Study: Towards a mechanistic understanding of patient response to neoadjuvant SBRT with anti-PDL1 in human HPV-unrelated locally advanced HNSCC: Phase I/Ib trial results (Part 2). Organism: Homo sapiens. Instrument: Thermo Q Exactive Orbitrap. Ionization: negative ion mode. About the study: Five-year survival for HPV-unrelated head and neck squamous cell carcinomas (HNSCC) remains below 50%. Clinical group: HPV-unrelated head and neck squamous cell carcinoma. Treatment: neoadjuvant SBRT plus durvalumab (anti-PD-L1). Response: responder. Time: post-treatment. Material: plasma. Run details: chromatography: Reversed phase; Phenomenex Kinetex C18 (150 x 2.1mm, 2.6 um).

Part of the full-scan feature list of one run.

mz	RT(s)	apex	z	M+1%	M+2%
156.056	227	5.3e4	-	-	-
131.070	227	5.3e4	-	-	-
229.144	227	5.1e4	-	-	-
203.092	227	4.8e4	-	-	-
201.077	227	3.7e4	-	-	-
248.973	227	3.7e4	-	-	-
166.061	227	3.5e4	-	-	-
234.920	227	2.8e4	-	-	-
189.112	227	2.8e4	-	-	-
88.039	227	2.7e4	-	-	-
259.155	227	2.6e4	-	-	-
145.031	227	2.6e4	-	-	-
156.000	227	2.3e4	-	-	-
153.029	227	1.9e4	-	-	-
242.176	228	1.7e5	-	-	-
243.160	228	9.7e4	-	-	-
142.980	228	4.3e4	-	-	-
185.117	228	4.3e4	-	-	-
343.213	228	3.6e4	-	-	-
145.086	228	3.3e4	-	-	-
273.171	228	3.0e4	-	-	-
257.176	228	2.9e4	-	-	-
269.176	228	2.7e4	-	-	-
229.108	228	2.4e4	-	-	-
199.133	228	2.1e4	-	-	-
151.039	228	2.0e4	-	-	-
245.139	228	1.9e4	-	-	-
169.086	228	1.9e4	-	-	-
241.217	228	1.8e4	-	-	-
215.009	228	1.3e5	-	-	-
283.192	228	9.3e4	-	-	-
171.019	228	4.1e4	-	-	-
285.207	228	3.1e4	-	-	-
351.998	228	2.9e4	-	-	-
271.192	228	1.8e4	-	-	-
282.207	228	7.8e4	-	-	-
540.331	228	7.2e4	1	27	-
256.236	228	5.6e4	-	-	-
526.315	228	5.2e4	-	-	-
146.024	228	3.8e4	-	-	-
130.086	228	3.3e4	-	-	-
290.903	228	3.2e4	-	-	-
213.149	228	2.5e4	-	-	-
124.965	228	2.5e4	-	-	-
173.995	228	2.0e4	-	-	-
188.137	228	1.5e4	-	-	-
136.990	228	1.4e4	-	-	-
347.003	229	1.8e5	-	-	-
173.117	229	9.8e4	-	-	-
348.997	229	6.0e4	-	-	-
196.885	229	5.7e4	-	-	-
156.996	229	4.6e4	-	-	-
164.888	229	4.6e4	-	-	-
112.936	229	3.0e4	-	-	-
203.128	229	2.9e4	-	-	-
313.238	229	2.0e4	-	-	-
213.185	229	1.8e4	-	-	-
236.916	229	1.2e5	-	-	-
227.165	229	2.1e4	-	-	-
163.889	229	2.0e4	-	-	-
125.899	229	1.9e4	-	-	-
76.969	230	1.3e5	-	-	-
187.133	230	1.3e5	-	-	-
238.911	230	1.1e5	-	-	-
582.378	230	1.0e5	1	34	-
285.989	230	1.0e5	-	-	-
202.903	230	4.1e4	-	-	-
215.165	230	3.6e4	-	-	-
217.144	230	3.4e4	-	-	-
201.904	230	3.4e4	-	-	-
240.076	230	3.2e4	-	-	-
241.074	230	2.9e4	-	-	-
253.217	230	2.9e4	-	-	-
231.123	230	2.8e4	-	-	-
162.888	230	2.8e4	-	-	-
307.958	230	2.1e4	-	-	-
93.000	230	2.0e4	-	-	-
270.812	230	2.0e4	-	-	-
171.047	230	2.0e4	-	-	-
158.126	230	1.9e4	-	-	-
259.191	230	1.9e4	-	-	-
118.941	230	1.9e4	-	-	-
306.961	230	1.9e4	-	-	-
292.900	230	1.9e4	-	-	-
542.310	230	1.8e4	-	-	-
273.207	230	1.6e4	-	-	-
239.911	230	1.6e4	-	-	-
350.210	230	1.6e4	-	-	-
568.362	230	1.3e5	1	30	-
580.326	230	1.3e5	1	30	-
178.944	230	1.2e5	-	-	-
221.121	230	1.1e5	-	-	-
299.099	230	8.6e4	-	-	-
201.149	230	7.6e4	-	-	-
95.979	230	7.4e4	-	-	-
204.903	230	5.2e4	-	-	-
376.226	230	5.2e4	-	-	-
172.997	230	4.8e4	-	-	-
231.160	230	4.6e4	-	-	-
271.228	230	4.4e4	-	-	-
